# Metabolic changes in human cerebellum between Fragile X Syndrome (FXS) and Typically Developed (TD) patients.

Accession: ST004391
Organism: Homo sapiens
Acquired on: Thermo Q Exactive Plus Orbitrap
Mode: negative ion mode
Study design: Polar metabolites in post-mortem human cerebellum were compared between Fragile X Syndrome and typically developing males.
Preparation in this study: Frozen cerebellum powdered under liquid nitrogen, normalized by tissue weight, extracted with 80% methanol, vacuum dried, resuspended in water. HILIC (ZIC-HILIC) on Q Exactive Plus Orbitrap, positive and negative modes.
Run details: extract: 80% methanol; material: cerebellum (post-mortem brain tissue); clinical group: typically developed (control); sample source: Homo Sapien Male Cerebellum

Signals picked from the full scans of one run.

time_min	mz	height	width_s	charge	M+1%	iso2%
3.70	80.964	2.7e5	12	-	-	-
3.72	115.075	4.7e5	37	-	-	-
3.72	89.023	2.8e5	16	-	-	-
3.72	231.135	2.4e5	41	-	-	-
3.72	87.044	2.4e5	16	-	-	-
3.77	134.894	4.9e5	12	-	-	-
3.80	106.040	1.9e6	6	-	-	-
3.80	107.035	6.2e5	6	-	-	-
3.80	132.056	4.3e5	6	1	6	-
3.80	109.040	4.1e5	6	-	-	-
3.80	145.051	3.6e5	6	-	-	-
3.82	83.024	4.8e5	12	-	-	-
3.85	177.022	2.4e5	16	-	-	-
3.87	192.033	4.7e5	21	-	-	-
3.87	161.913	3.4e5	124	-	-	-
3.92	94.979	3.4e5	10	-	-	-
3.92	80.964	2.7e5	7	-	-	-
3.99	166.054	1.2e6	12	-	-	-
3.99	80.964	2.7e5	4	-	-	-
4.02	106.040	1.2e6	9	-	-	-
4.02	134.894	5.7e5	6	-	-	-
4.04	111.019	5.6e6	12	-	-	-
4.09	129.091	5.4e5	10	-	-	-
4.09	83.024	3.2e5	10	-	-	-
4.09	80.964	3.0e5	13	-	-	-
4.11	187.108	6.4e5	29	-	-	-
4.14	106.040	1.3e6	7	-	-	-
4.16	103.039	7.8e5	7	-	-	-
4.16	109.040	3.1e5	34	-	-	-
4.19	134.894	5.5e5	13	-	-	-
4.21	178.902	4.8e5	345	-	-	-
4.24	129.091	5.5e5	10	-	-	-
4.24	115.075	4.4e5	6	-	-	-
4.31	166.054	1.3e6	100	-	-	-
4.31	134.894	5.5e5	4	-	-	-
4.31	80.964	2.8e5	12	-	-	-
4.31	255.099	2.7e5	15	1	19	-
4.33	106.040	1.0e6	7	-	-	-
4.33	217.119	7.6e5	25	1	11	-
4.38	258.146	2.3e5	18	1	12	-
4.41	132.011	5.9e5	9	-	-	-
4.41	160.061	2.5e5	16	-	-	-
4.43	107.035	7.4e5	10	-	-	-
4.43	83.024	5.5e5	7	-	-	-
4.43	145.051	4.4e5	9	-	-	-
4.43	89.023	2.8e5	28	-	-	-
4.43	91.029	2.7e5	9	-	-	-
4.45	106.040	2.1e6	9	-	-	-
4.45	132.056	4.3e5	10	-	-	-
4.48	129.091	5.4e5	9	-	-	-
4.48	80.964	2.9e5	4	-	-	-
4.55	134.894	5.1e5	12	-	-	-
4.55	80.964	2.7e5	7	-	-	-
4.58	318.029	1.1e6	19	-	-	-
4.60	218.103	4.5e6	20	1	10	-
4.60	115.075	4.6e5	28	-	-	-
4.62	281.099	5.4e5	19	-	-	-
4.62	133.991	3.2e5	6	-	-	-
4.62	146.965	2.5e5	10	-	-	-
4.65	130.050	3.0e5	6	-	-	-
4.65	82.953	2.6e5	6	-	-	-
4.70	112.050	3.5e6	12	1	4	1
4.70	134.894	5.7e5	10	-	-	-
4.72	80.964	2.8e5	7	-	-	-
4.74	129.091	5.6e5	16	-	-	-
4.79	106.040	2.4e6	9	1	5	-
4.79	107.035	8.0e5	9	-	-	-
4.79	83.024	7.0e5	7	-	-	-
4.79	109.040	5.7e5	10	-	-	-
4.79	145.051	5.1e5	9	-	-	-
4.79	132.056	4.8e5	4	-	-	-
4.79	82.029	2.4e5	9	-	-	-
4.79	91.029	2.4e5	10	-	-	-
4.82	181.050	1.0e6	13	1	10	-
4.82	134.894	8.5e5	10	-	-	-
4.82	130.050	5.6e5	10	1	7	-
4.84	111.019	2.9e6	14	-	-	-
4.84	133.991	4.8e5	16	-	-	-
4.84	132.056	4.4e5	7	-	-	-
4.84	190.071	4.3e5	16	-	-	-
4.84	342.988	3.0e5	17	1	15	-
4.84	100.932	3.0e5	6	-	-	-
4.85	243.062	2.6e6	14	1	11	1
4.87	306.058	4.0e6	14	1	10	2
4.87	360.999	6.7e5	17	1	18	2
4.89	164.071	9.1e6	13	1	10	-
4.89	408.142	5.3e5	10	1	19	3
4.89	279.039	3.0e5	12	1	9	31
4.94	129.091	5.6e5	9	-	-	-
4.94	178.017	2.8e5	13	-	-	-
4.96	173.092	3.2e5	30	-	-	-
4.99	103.039	1.4e6	14	1	5	-
5.01	106.040	2.3e6	6	1	6	-
5.01	107.035	8.5e5	4	-	-	-
5.01	91.039	5.2e5	6	-	-	-
5.01	145.051	4.9e5	6	-	-	-
5.01	132.056	4.9e5	6	1	9	-
5.01	109.040	4.5e5	7	-	-	-
5.01	131.035	2.5e5	6	-	-	-
5.03	89.023	1.8e6	6	-	-	-
5.03	80.964	2.8e5	10	-	-	-
5.08	106.040	7.1e5	4	-	-	-
5.11	91.039	2.1e6	11	1	4	-
5.11	94.979	5.5e5	71	-	-	-
5.11	90.026	5.1e5	4	-	-	-
5.11	115.075	4.6e5	26	-	-	-
5.13	135.030	1.9e7	14	1	6	-
5.13	117.928	5.5e5	159	-	-	-
5.13	92.024	3.5e5	17	-	-	-
5.13	235.956	3.3e5	13	-	-	-
5.13	80.964	3.2e5	24	-	-	-
5.13	136.027	2.8e5	9	-	-	-
5.13	234.956	4.1e6	14	-	-	-
5.13	293.052	9.0e5	14	1	11	-
5.15	89.020	3.7e5	6	-	-	-
5.15	220.009	3.2e5	18	-	-	-
5.15	134.022	2.5e5	13	-	-	-
5.18	157.012	4.3e5	22	1	8	-
5.18	114.933	2.5e5	75	-	-	-
5.20	89.020	7.9e5	10	-	-	-
5.23	94.979	6.1e5	9	-	-	-
5.23	160.061	4.3e5	14	-	-	-
5.23	146.024	2.6e5	58	-	-	-
5.25	89.023	1.4e8	7	1	4	-
5.25	129.091	5.8e5	11	-	-	-
5.25	71.013	2.3e5	20	-	-	-
5.27	187.041	6.2e5	9	-	-	-
5.27	87.008	4.5e5	14	-	-	-
5.27	133.991	3.6e5	7	-	-	-
5.30	89.023	1.4e8	6	1	4	1
5.30	203.103	5.4e5	24	1	13	-
5.30	100.932	5.1e5	7	-	-	-
5.30	143.107	3.2e5	131	-	-	-
5.34	89.027	6.3e5	11	-	-	-
5.34	89.032	2.7e5	10	-	-	-
5.34	115.920	2.6e5	14	-	-	-
5.37	130.086	1.9e7	12	1	6	-
5.37	129.091	6.3e5	6	1	10	-
5.37	136.891	3.2e5	48	-	-	-
5.39	93.033	1.4e6	12	-	-	-
5.39	115.075	4.7e5	17	-	-	-
5.42	134.894	1.0e6	37	-	-	-
5.44	146.965	1.1e6	14	-	-	-
5.44	161.913	7.0e5	12	-	-	-
5.49	106.040	1.2e6	6	-	-	-
5.49	132.056	2.8e5	6	-	-	-
5.49	109.040	2.8e5	7	-	-	-
5.49	145.051	2.4e5	4	-	-	-
5.54	129.091	5.8e5	4	-	-	-
5.61	89.023	4.7e6	9	-	-	-
5.61	145.051	2.7e5	9	-	-	-
5.63	217.083	1.2e6	14	1	10	-
5.63	132.056	4.5e5	12	-	-	-
5.63	117.928	4.4e5	20	-	-	-
5.63	317.009	2.4e5	14	1	12	2
5.64	267.074	1.4e6	13	1	12	1
5.66	93.033	1.4e6	14	-	-	-
5.66	100.932	2.4e5	10	-	-	-
5.68	121.028	2.5e5	56	-	-	-
5.71	128.034	2.5e7	13	1	6	1
5.71	227.960	3.1e6	13	-	-	-
5.71	129.091	6.0e5	6	1	10	-
5.71	176.056	3.2e5	13	-	-	-
5.71	228.960	2.6e5	12	1	25	-
5.73	106.040	2.1e6	13	1	6	-
5.73	107.035	7.0e5	10	-	-	-
5.73	109.040	4.8e5	12	-	-	-
5.73	145.051	4.3e5	4	-	-	-
5.75	115.075	5.4e5	66	-	-	-
5.75	80.964	2.9e5	16	-	-	-
5.80	148.043	3.1e6	12	1	5	4
5.80	100.932	5.4e5	10	-	-	-
5.80	115.920	3.1e5	13	-	-	-
5.83	106.040	8.1e5	4	-	-	-
5.83	107.035	3.0e5	6	-	-	-
5.85	203.082	3.1e6	13	1	13	-
5.88	89.023	2.8e6	18	-	-	-
5.88	129.091	5.9e5	6	-	-	-
5.95	107.035	8.2e5	6	-	-	-
5.95	192.033	7.2e5	13	1	6	4
5.95	145.051	4.7e5	6	-	-	-
5.95	132.056	4.5e5	6	-	-	-
5.95	80.964	2.6e5	6	-	-	-
6.02	146.045	1.5e6	13	1	6	-
6.05	94.979	7.4e5	58	-	-	-
6.05	106.040	6.9e5	7	-	-	-
6.05	134.894	5.2e5	26	-	-	-
6.05	114.933	2.4e5	19	-	-	-
6.07	124.990	2.8e6	12	1	2	5
6.09	93.033	1.4e6	19	-	-	-
6.09	189.040	7.8e5	13	1	8	-
6.09	129.091	6.1e5	9	-	-	-
6.09	80.964	2.6e5	4	-	-	-
6.12	166.054	1.2e6	34	-	-	-
6.12	283.079	7.3e5	16	1	8	-
6.17	89.023	2.4e6	12	-	-	-
6.17	80.964	2.7e5	4	-	-	-
6.17	146.024	2.6e5	31	-	-	-
6.19	106.040	1.4e6	6	1	5	-
6.19	145.051	3.2e5	7	-	-	-
